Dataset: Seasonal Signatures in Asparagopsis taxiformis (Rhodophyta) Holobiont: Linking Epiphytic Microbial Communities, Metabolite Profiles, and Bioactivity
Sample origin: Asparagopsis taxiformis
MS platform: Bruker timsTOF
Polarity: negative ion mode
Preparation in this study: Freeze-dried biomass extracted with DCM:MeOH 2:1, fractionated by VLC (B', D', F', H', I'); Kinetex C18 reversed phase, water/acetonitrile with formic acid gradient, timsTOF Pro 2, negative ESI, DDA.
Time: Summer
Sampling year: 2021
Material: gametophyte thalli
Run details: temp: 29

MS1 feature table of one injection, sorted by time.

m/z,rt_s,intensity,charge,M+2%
438.685,337,1.7e3,-,-
656.626,337,1.3e3,-,-
398.751,339,4.5e3,-,-
512.683,339,4.3e3,-,-
404.745,339,3.7e3,-,-
510.685,339,3.6e3,-,-
526.666,339,3.2e3,-,-
514.681,339,3.0e3,-,-
468.776,339,1.9e3,-,-
470.775,339,1.7e3,-,-
260.841,339,1.6e3,-,-
326.752,339,1.5e3,-,-
442.742,339,1.3e3,-,-
244.828,340,7.0e3,-,-
618.509,340,5.8e3,-,-
620.506,340,5.4e3,-,-
616.510,340,5.1e3,-,-
630.508,340,4.3e3,-,-
242.830,340,4.1e3,-,-
636.519,340,3.5e3,-,-
832.370,340,3.4e3,-,-
338.752,340,3.3e3,-,-
628.510,340,3.3e3,-,-
632.507,340,3.2e3,-,-
638.517,340,3.0e3,-,-
634.517,340,3.0e3,-,-
844.355,340,2.6e3,-,-
162.901,340,2.6e3,-,-
614.512,340,2.3e3,-,-
646.520,340,2.0e3,-,-
556.691,340,2.0e3,-,-
334.756,340,1.5e3,-,-
516.658,340,1.4e3,-,-
465.669,340,1.3e3,-,-
514.818,340,1.2e3,-,-
420.712,342,7.3e3,-,-
416.716,342,6.9e3,-,-
524.667,342,6.4e3,-,-
462.722,342,6.0e3,-,-
520.670,342,5.8e3,-,-
